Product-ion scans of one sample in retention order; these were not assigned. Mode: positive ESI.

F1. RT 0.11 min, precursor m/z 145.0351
mass/charge	relative abundance
56.9652	0.03
62.9295	0.02
78.9973	0.01
84.9598	1.00
85.9632	0.03
86.9557	0.01
86.9639	0.01
97.0077	0.04
102.9702	0.22
103.9553	0.01
118.9676	0.01
120.9807	0.09
121.9661	0.13
122.0192	0.60

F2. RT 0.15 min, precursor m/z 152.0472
mass/charge	relative abundance
58.0656	0.19
59.0734	0.27
70.9422	0.07
84.9596	0.05
88.0042	0.02
88.9525	0.02
100.0242	0.08
105.0034	0.04
111.9683	0.18
113.9637	0.02
128.0194	0.17
129.0201	0.05
129.9785	0.08
152.0473	1.00

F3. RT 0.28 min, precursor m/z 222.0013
mass/charge	relative abundance
104.1069	0.03
138.0549	0.05
170.9902	0.70
171.9910	0.04
180.9742	0.04
184.9695	0.04
189.0008	0.44
189.0354	0.04
194.0063	0.04
198.9851	1.00
199.0202	0.04
199.9862	0.07
216.9958	0.59
217.9967	0.04

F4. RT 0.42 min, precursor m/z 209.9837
mass/charge	relative abundance
72.0812	0.03
84.0810	0.03
84.9598	0.10
158.9768	0.04
164.0707	0.09
168.9572	0.18
172.9520	0.03
185.0296	0.04
186.9676	1.00
187.0079	0.03
192.0520	0.03
193.1089	0.21
204.9784	0.36
209.9833	0.03

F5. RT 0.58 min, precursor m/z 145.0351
mass/charge	relative abundance
56.9652	0.03
62.9295	0.01
72.0810	0.06
78.9972	0.01
84.9598	1.00
85.9632	0.03
97.0076	0.06
102.9702	0.22
104.0083	0.02
112.1122	0.02
120.9808	0.08
121.9661	0.09
122.0192	0.90
123.0228	0.01

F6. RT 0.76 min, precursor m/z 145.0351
mass/charge	relative abundance
56.9652	0.04
62.9295	0.02
72.0810	0.04
84.9598	1.00
85.9632	0.02
86.0965	0.22
86.9558	0.02
97.0076	0.06
99.0440	0.01
102.9702	0.21
104.0085	0.01
120.9808	0.08
121.9661	0.09
122.0192	0.76

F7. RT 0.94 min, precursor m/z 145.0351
mass/charge	relative abundance
56.9653	0.03
62.9295	0.02
72.0809	0.02
78.9971	0.01
84.9598	1.00
85.9630	0.02
86.9557	0.01
97.0075	0.05
102.9702	0.22
103.9554	0.01
104.0085	0.01
120.9808	0.08
121.9661	0.09
122.0192	0.75

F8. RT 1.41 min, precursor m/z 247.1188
mass/charge	relative abundance
63.9492	0.03
124.0868	0.18
175.0741	0.06
224.9281	0.18
247.1189	1.00

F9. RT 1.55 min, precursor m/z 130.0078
mass/charge	relative abundance
71.9295	0.04
77.9989	0.09
78.9970	0.04
84.0807	0.04
86.0063	0.04
87.0041	1.00
88.9526	0.11
89.9399	0.04
96.0093	0.13
97.0076	0.33
107.9504	0.07
113.9637	0.33
120.0236	0.09
125.9610	0.07

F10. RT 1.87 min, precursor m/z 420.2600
mass/charge	relative abundance
52.0039	0.04
72.0811	0.04
135.9930	0.05
137.9789	0.05
299.7517	0.06
314.2202	0.08
329.2358	0.11
371.9237	0.05
374.2565	0.32
375.2420	0.09
420.2606	1.00

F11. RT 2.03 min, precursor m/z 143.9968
mass/charge	relative abundance
56.9653	0.05
62.9294	0.01
70.0129	0.04
79.0181	0.24
84.9598	1.00
88.0232	0.11
97.0077	0.04
102.9703	0.22
120.0236	0.07
120.9809	0.08
121.9662	0.04
122.0192	0.24
143.9972	0.02

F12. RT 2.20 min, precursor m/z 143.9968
mass/charge	relative abundance
56.9653	0.06
70.0128	0.06
79.0181	0.38
84.9598	1.00
88.0232	0.20
97.0077	0.04
97.0286	0.01
102.9703	0.21
120.0237	0.08
120.9809	0.08
121.9661	0.08
122.0192	0.28
143.9969	0.02

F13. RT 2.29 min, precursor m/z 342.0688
mass/charge	relative abundance
243.0752	0.15
246.0437	0.25
247.0505	0.05
249.0304	0.05
258.0450	0.20
263.0428	0.05
264.0544	0.17
276.0548	0.15
279.0235	0.13
291.0239	0.21
294.0465	0.54
306.0473	1.00
307.0491	0.05
324.0588	0.11

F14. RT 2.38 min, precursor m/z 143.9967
mass/charge	relative abundance
56.9652	0.08
70.0128	0.10
79.0180	0.62
81.0144	0.01
84.9598	1.00
88.0232	0.28
97.0076	0.04
97.0285	0.01
102.9702	0.21
120.0236	0.10
120.9808	0.08
121.9661	0.08
122.0192	0.31
143.9969	0.01

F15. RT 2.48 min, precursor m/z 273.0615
mass/charge	relative abundance
84.9597	0.21
86.0961	0.03
158.9277	0.15
176.9381	0.07
186.9222	0.14
202.0610	0.25
204.9335	0.09
208.9204	0.04
214.9182	0.07
232.9280	0.75
246.0509	0.17
250.9382	0.32
273.0616	1.00

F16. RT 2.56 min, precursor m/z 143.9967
mass/charge	relative abundance
56.9652	0.09
62.9294	0.02
70.0128	0.14
79.0180	0.78
84.9598	1.00
88.0231	0.39
97.0075	0.05
97.0284	0.01
102.9702	0.22
120.0235	0.10
120.9808	0.08
121.9661	0.10
122.0191	0.36
143.9968	0.01

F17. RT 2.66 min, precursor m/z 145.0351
mass/charge	relative abundance
56.9652	0.02
62.9295	0.04
78.9973	0.02
81.0144	0.04
84.9598	0.61
90.0195	0.03
97.0075	0.07
102.9702	0.13
103.9555	0.02
104.0086	0.02
120.9808	0.04
121.9661	0.22
122.0192	1.00
123.0227	0.01

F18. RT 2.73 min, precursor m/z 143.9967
mass/charge	relative abundance
56.9652	0.10
62.9295	0.02
70.0128	0.17
79.0180	1.00
84.9598	0.87
88.0231	0.50
97.0075	0.04
97.0283	0.02
102.9702	0.17
120.0235	0.10
120.9808	0.06
121.9660	0.11
122.0191	0.34
143.9967	0.01

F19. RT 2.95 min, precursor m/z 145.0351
mass/charge	relative abundance
56.9652	0.02
62.9294	0.04
78.9971	0.02
81.0144	0.05
84.9598	0.52
90.0195	0.03
97.0076	0.07
102.9702	0.12
103.9555	0.02
104.0086	0.02
120.9807	0.04
121.9661	0.27
122.0192	1.00
123.0230	0.02

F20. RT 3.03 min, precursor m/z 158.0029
mass/charge	relative abundance
55.9348	0.25
56.9653	0.07
73.0286	0.06
78.9972	0.08
88.9684	0.06
90.9477	0.06
97.0076	0.40
106.9920	0.45
125.0026	1.00
125.9609	0.08
128.9507	0.32
135.9454	0.16
146.9613	0.22
153.9557	0.12

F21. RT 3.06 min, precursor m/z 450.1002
mass/charge	relative abundance
63.9649	0.04
91.9874	0.04
196.9344	0.04
222.0442	0.06
240.0547	0.30
329.1176	0.27
347.1282	1.00
365.1395	0.20
409.0763	0.04
427.0838	0.44

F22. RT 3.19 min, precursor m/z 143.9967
mass/charge	relative abundance
56.9652	0.10
62.9294	0.01
70.0129	0.17
79.0180	1.00
84.9598	0.41
88.0232	0.43
97.0076	0.02
97.0285	0.02
102.9702	0.09
120.0235	0.05
120.9808	0.03
121.9661	0.07
122.0192	0.18

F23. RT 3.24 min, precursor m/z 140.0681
mass/charge	relative abundance
56.9652	0.35
74.0966	0.61
75.0999	0.02
80.9451	0.01
97.9912	0.02
98.9841	0.01
100.0244	0.01
111.9684	0.01
114.0890	0.06
116.0017	0.01
116.9657	0.10
117.9661	0.01
140.0681	1.00

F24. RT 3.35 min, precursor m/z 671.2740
mass/charge	relative abundance
93.0044	0.01
101.8869	0.01
180.1020	0.02
301.1530	0.03
339.3321	0.01
343.1653	1.00
344.1687	0.12
350.1070	0.01
356.2180	0.01
466.2332	0.11
467.2396	0.05
546.1899	0.02
671.2747	0.09

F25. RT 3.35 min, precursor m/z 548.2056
mass/charge	relative abundance
140.0680	0.12
197.2494	0.06
210.1870	0.06
258.8970	0.06
279.2369	0.07
281.2310	0.06
330.0128	0.06
343.1656	1.00
344.1682	0.09
417.8408	0.07
466.2330	0.34
511.8478	0.07

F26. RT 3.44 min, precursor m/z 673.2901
mass/charge	relative abundance
126.0926	0.03
177.0631	0.03
285.1618	0.03
343.1660	0.37
344.1733	1.00
345.1776	0.11
395.9325	0.03
469.2544	0.05
503.7089	0.03
542.0668	0.03
548.2142	0.03
558.2656	0.04
578.0522	0.03
673.2922	0.15

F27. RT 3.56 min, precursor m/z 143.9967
mass/charge	relative abundance
56.9652	0.08
62.9295	0.01
70.0128	0.17
79.0180	1.00
81.0144	0.01
84.9597	0.26
88.0231	0.47
97.0076	0.02
97.0283	0.02
102.9702	0.06
120.0236	0.03
120.9806	0.02
121.9661	0.08
122.0192	0.16

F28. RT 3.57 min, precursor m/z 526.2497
mass/charge	relative abundance
56.0499	0.09
61.0111	0.02
81.0700	0.01
102.0550	0.02
104.0528	0.30
109.1012	0.01
133.0317	0.35
140.0681	0.10
150.0584	1.00
151.0615	0.01
279.2318	0.05
338.1976	0.01

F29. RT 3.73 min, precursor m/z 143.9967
mass/charge	relative abundance
56.9652	0.09
62.9294	0.01
70.0128	0.17
79.0180	1.00
81.0144	0.01
84.9598	0.24
88.0232	0.45
97.0077	0.02
97.0284	0.01
102.9702	0.05
120.0236	0.03
120.9808	0.02
121.9661	0.07
122.0192	0.13

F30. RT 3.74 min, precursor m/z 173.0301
mass/charge	relative abundance
87.0441	0.11
89.9400	0.02
99.0032	0.10
104.0086	0.02
122.0192	0.63
125.9615	0.03
130.0394	0.04
130.9665	0.07
132.0035	0.21
148.9769	0.10
149.9405	0.05
150.0142	1.00
151.0172	0.03
173.0302	0.02

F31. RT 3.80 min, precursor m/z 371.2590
mass/charge	relative abundance
81.0700	0.18
83.0856	0.14
95.0855	0.33
105.0695	0.14
107.0854	0.21
109.1013	0.14
145.1014	0.19
211.1481	0.54
253.1955	0.17
317.2120	0.16
318.2153	0.16
335.2378	0.15
353.2477	1.00
371.2552	0.83

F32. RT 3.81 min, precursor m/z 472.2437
mass/charge	relative abundance
124.0754	0.04
140.0685	0.01
168.0654	0.05
180.1018	1.00
181.1050	0.05
303.1695	0.23
304.1739	0.03
345.1448	0.01
346.1484	0.03
347.1602	0.27
348.1635	0.01
472.2438	0.03

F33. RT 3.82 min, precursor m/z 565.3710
mass/charge	relative abundance
139.1749	0.06
143.1008	0.06
197.1567	0.06
359.1587	0.09
407.1886	0.11
443.2079	0.11
565.3753	1.00

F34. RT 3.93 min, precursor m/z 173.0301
mass/charge	relative abundance
72.0810	0.03
87.0441	0.12
90.9033	0.03
99.0032	0.11
107.9503	0.03
122.0192	0.66
125.9613	0.02
130.0394	0.05
130.9665	0.06
131.9299	0.02
132.0036	0.21
148.9771	0.10
149.9403	0.05
150.0142	1.00

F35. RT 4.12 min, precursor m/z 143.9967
mass/charge	relative abundance
56.9652	0.08
61.0076	0.01
62.9294	0.01
70.0128	0.18
79.0180	1.00
81.0144	0.01
84.9598	0.16
88.0232	0.43
97.0284	0.02
102.9702	0.03
120.0236	0.02
120.9808	0.01
121.9661	0.08
122.0192	0.10

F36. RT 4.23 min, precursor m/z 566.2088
mass/charge	relative abundance
89.0597	0.02
220.0951	0.02
387.8344	0.02
409.2047	0.09
419.8734	0.02
427.2153	0.73
428.2198	0.10
445.2260	1.00
446.2303	0.19
463.2327	0.08
525.1826	0.51
526.1851	0.10
543.1927	0.49
544.2001	0.03

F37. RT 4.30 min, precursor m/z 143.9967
mass/charge	relative abundance
56.9652	0.07
61.0075	0.01
62.9294	0.01
70.0128	0.18
79.0180	1.00
81.0144	0.01
84.9597	0.12
88.0231	0.43
97.0283	0.02
102.9702	0.03
120.0236	0.01
120.9806	0.01
121.9661	0.08
122.0192	0.08

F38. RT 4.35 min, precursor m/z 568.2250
mass/charge	relative abundance
393.2101	0.33
394.2138	0.06
411.2206	0.78
412.2251	0.09
429.2310	0.58
430.2343	0.07
447.2415	0.51
448.2450	0.06
487.3029	0.06
491.1768	0.07
509.1874	0.15
527.1981	1.00
528.2018	0.15
545.2086	0.18

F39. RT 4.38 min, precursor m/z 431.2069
mass/charge	relative abundance
81.0700	0.05
95.0856	0.04
107.0859	0.04
115.0752	0.05
119.0857	0.05
159.1158	0.04
202.0890	0.04
209.1146	0.10
315.2299	0.11
331.2237	0.20
333.2398	1.00
334.2432	0.11
349.2367	0.05
395.2935	0.04

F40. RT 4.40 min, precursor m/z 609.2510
mass/charge	relative abundance
122.0711	0.37
140.0683	0.24
168.1018	0.10
180.1022	1.00
301.1541	0.08
303.1701	0.55
347.1598	0.22
393.2096	0.19
411.2208	0.75
429.2318	0.69
447.2410	0.54
509.1831	0.24
527.1991	0.50
545.2078	0.29

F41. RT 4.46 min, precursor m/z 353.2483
mass/charge	relative abundance
83.0855	0.24
95.0855	0.32
121.1015	0.20
143.0854	0.25
157.1010	0.25
197.1320	0.26
235.1481	0.48
245.1540	0.19
253.1588	0.38
271.1685	0.55
275.2002	0.25
297.1846	0.23
335.2362	0.39
353.2438	1.00

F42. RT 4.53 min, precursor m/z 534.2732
mass/charge	relative abundance
81.0706	0.01
344.2227	0.03
362.2326	0.14
393.2103	0.02
399.2219	0.01
411.2220	0.13
429.2324	0.20
430.2341	0.03
447.2419	0.73
448.2441	0.10
465.2525	1.00
466.2554	0.15
488.2658	0.04
493.2473	0.02

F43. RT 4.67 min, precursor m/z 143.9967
mass/charge	relative abundance
56.9652	0.09
61.0076	0.01
62.9294	0.01
70.0128	0.18
79.0180	1.00
81.0143	0.01
84.9597	0.09
88.0232	0.41
91.0278	0.01
102.9701	0.02
121.9661	0.08
122.0192	0.07

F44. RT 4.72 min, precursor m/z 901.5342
mass/charge	relative abundance
75.9423	0.04
131.8949	0.05
154.9030	0.04
411.2196	0.08
429.2291	0.31
447.2410	0.71
448.2436	0.06
465.2521	1.00
465.8275	0.05
466.2561	0.09
483.2658	0.06
493.2453	0.08

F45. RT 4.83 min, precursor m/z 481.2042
mass/charge	relative abundance
75.0265	0.09
92.0529	0.03
317.1783	0.41
318.1819	0.04
335.1891	1.00
335.2333	0.03
336.1927	0.11
336.2351	0.01
353.2002	0.24
353.2438	0.01
354.2028	0.03
358.2054	0.01
444.2916	0.02
462.2995	0.02

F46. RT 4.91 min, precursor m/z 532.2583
mass/charge	relative abundance
59.9206	0.01
201.1634	0.02
381.3132	0.07
399.3221	0.02
445.2258	0.21
463.2371	1.00
464.2404	0.10
481.2472	0.43
482.2522	0.06
509.2437	0.03

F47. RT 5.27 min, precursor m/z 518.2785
mass/charge	relative abundance
215.2629	0.03
395.2269	0.14
410.1290	0.03
413.2364	0.57
414.2399	0.05
431.2473	1.00
432.2514	0.07
449.2582	0.72
450.2588	0.04
467.2671	0.71
468.2730	0.06
477.2476	0.14
495.2634	0.43
501.3557	0.05

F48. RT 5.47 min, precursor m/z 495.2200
mass/charge	relative abundance
317.1783	0.13
319.1944	0.04
335.1891	0.33
336.1931	0.04
349.2048	0.13
350.2045	0.01
353.2002	0.10
365.1996	0.01
367.2157	1.00
368.2184	0.12
385.2274	0.08
413.1659	0.07
431.1776	0.14
449.1888	0.02

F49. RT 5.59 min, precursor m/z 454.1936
mass/charge	relative abundance
61.0915	0.06
65.8948	0.05
95.0854	0.06
146.0187	0.06
317.1777	0.08
335.1894	0.38
353.1997	0.14
367.2154	1.00
368.2176	0.07
385.2241	0.07
413.1652	0.08
431.1777	0.25

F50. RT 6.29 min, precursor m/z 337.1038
mass/charge	relative abundance
80.9480	0.27
91.8609	0.06
140.0679	0.12
232.9279	0.27
337.1047	1.00

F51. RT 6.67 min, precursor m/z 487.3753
mass/charge	relative abundance
80.9480	1.00
90.9767	0.05
260.9250	0.03
487.3791	0.80

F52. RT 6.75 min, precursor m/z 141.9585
mass/charge	relative abundance
56.9653	0.09
61.0075	0.01
70.0128	0.17
72.9374	0.02
79.0180	1.00
88.0232	0.49
97.0284	0.01
113.9637	0.04
118.9674	0.01
131.9744	0.01

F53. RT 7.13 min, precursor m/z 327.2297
mass/charge	relative abundance
57.0704	0.05
65.0436	0.06
82.9451	0.06
89.0597	0.06
95.0159	0.09
186.2223	0.05
230.8676	0.06
310.3087	0.06
327.2299	1.00

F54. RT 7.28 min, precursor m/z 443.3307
mass/charge	relative abundance
90.9767	1.00
105.0984	0.18
110.9761	0.19
158.9640	0.24
165.0910	0.89
337.8475	0.20

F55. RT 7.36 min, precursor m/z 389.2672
mass/charge	relative abundance
80.9479	0.10
90.9767	0.13
97.9686	0.07
107.0991	0.07
107.9667	0.13
108.9774	0.07
365.3336	0.08
383.8381	0.07
389.2648	1.00

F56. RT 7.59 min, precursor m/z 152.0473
mass/charge	relative abundance
59.0734	0.06
78.9988	0.06
87.0041	0.25
88.0043	1.00
89.0020	0.22
97.0095	0.51
98.0071	0.11
100.0144	0.14
111.0202	0.27
113.9637	0.06
115.9641	0.18
133.9745	0.14
138.9799	0.11
152.0471	0.18

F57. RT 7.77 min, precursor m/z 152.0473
mass/charge	relative abundance
59.0734	0.05
78.9989	0.07
87.0041	0.19
88.0043	1.00
89.0019	0.24
97.0096	0.53
98.0072	0.09
100.0144	0.14
111.0202	0.18
113.9635	0.06
115.9641	0.18
133.9747	0.12
138.9801	0.09
152.0472	0.16

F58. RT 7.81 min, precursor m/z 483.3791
mass/charge	relative abundance
50.9357	0.03
64.9776	0.16
80.9479	0.17
89.0595	0.09
90.9767	0.19
120.9869	0.04
127.0078	0.04
316.0142	0.05
338.3450	0.05
483.3825	1.00

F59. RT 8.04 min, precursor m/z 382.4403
mass/charge	relative abundance
63.9070	0.03
72.0809	0.04
87.0439	0.05
90.9766	0.06
118.0855	0.04
184.8884	0.06
203.0440	0.03
214.2529	0.06
241.2943	0.03
342.0890	0.04
382.4405	1.00

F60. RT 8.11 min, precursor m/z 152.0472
mass/charge	relative abundance
59.0734	0.06
87.0041	0.15
88.0042	1.00
89.0020	0.20
97.0095	0.54
98.0071	0.10
100.0143	0.16
111.0202	0.24
112.0177	0.06
113.9634	0.05
115.9640	0.18
133.9747	0.12
138.9800	0.10
152.0472	0.21

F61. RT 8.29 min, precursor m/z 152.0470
mass/charge	relative abundance
78.9989	0.07
87.0040	0.10
88.0042	1.00
89.0020	0.23
97.0095	0.52
98.0072	0.13
100.0142	0.16
111.0202	0.22
112.0180	0.05
115.9640	0.20
117.9594	0.04
133.9745	0.11
138.9800	0.10
152.0468	0.08

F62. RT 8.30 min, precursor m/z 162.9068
mass/charge	relative abundance
90.9768	0.28
105.0334	1.00
113.9636	0.19
121.9571	0.13
132.1301	0.14
155.9607	0.12

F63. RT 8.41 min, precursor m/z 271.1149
mass/charge	relative abundance
56.0110	0.05
57.0703	0.08
63.9649	0.05
80.9476	0.06
109.9336	0.06
135.0034	0.20
184.8889	0.54
189.1960	0.06
271.1149	1.00

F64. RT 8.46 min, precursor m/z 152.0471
mass/charge	relative abundance
78.9989	0.07
87.0040	0.10
88.0043	1.00
89.0020	0.21
97.0095	0.53
98.0072	0.11
100.0142	0.20
111.0201	0.24
112.0178	0.05
115.9640	0.19
117.9594	0.05
133.9746	0.12
138.9800	0.09
152.0471	0.09

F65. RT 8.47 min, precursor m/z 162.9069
mass/charge	relative abundance
90.9766	0.53
105.0332	1.00

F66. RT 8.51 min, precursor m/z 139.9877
mass/charge	relative abundance
57.9353	0.11
58.0655	0.02
72.9373	0.02
74.0967	1.00
98.0711	0.03
98.0962	0.04
98.9611	0.06
98.9843	0.01
112.0867	0.01
113.9635	0.05
114.0889	0.08
116.9719	0.67
121.0398	0.10
139.9881	0.08

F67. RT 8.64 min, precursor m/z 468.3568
mass/charge	relative abundance
53.0638	0.01
80.9480	0.02
89.0598	0.01
90.9766	0.02
110.8449	0.01
184.8893	0.06
186.0648	0.12
305.2822	0.09
326.0789	0.01
335.7495	0.01
388.1279	0.01
468.3573	1.00

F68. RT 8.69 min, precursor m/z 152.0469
mass/charge	relative abundance
73.0286	0.05
78.9989	0.05
87.0041	0.12
88.0043	1.00
89.0020	0.25
97.0096	0.55
98.0073	0.12
100.0142	0.17
111.0202	0.24
112.0180	0.05
115.9640	0.19
133.9747	0.13
138.9799	0.11
152.0472	0.20

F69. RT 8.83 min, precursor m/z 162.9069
mass/charge	relative abundance
90.9194	0.29
90.9767	1.00
105.0333	0.62
122.0715	0.30
162.9070	0.28

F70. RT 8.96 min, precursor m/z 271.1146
mass/charge	relative abundance
53.0066	0.03
90.9766	0.05
116.0886	0.03
121.8687	0.03
135.0026	0.16
141.0733	0.03
162.9974	0.04
184.8889	0.70
225.1099	0.05
230.1403	0.04
271.1148	1.00

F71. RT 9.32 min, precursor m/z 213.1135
mass/charge	relative abundance
64.9366	0.02
70.9563	0.02
88.0758	0.03
94.0655	0.03
116.9800	0.02
131.1213	0.02
195.1316	0.04
213.1132	1.00

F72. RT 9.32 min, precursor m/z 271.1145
mass/charge	relative abundance
58.9058	0.03
87.0442	0.03
135.0027	0.17
162.9976	0.05
184.8894	0.33
271.1151	1.00

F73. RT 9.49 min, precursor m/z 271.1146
mass/charge	relative abundance
55.9223	0.04
58.8979	0.04
62.9332	0.04
76.9321	0.04
90.9764	0.04
121.9877	0.04
135.0027	0.32
162.9982	0.06
184.8891	0.18
228.9217	0.04
271.1151	1.00

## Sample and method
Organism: Mus musculus
Instrument: Q Exactive
Preparation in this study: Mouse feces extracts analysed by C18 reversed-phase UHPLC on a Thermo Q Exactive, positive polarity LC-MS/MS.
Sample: material: feces; genotype: Fpr1 knockout; medium: low-fat diet
Project: SEED - Fpr1
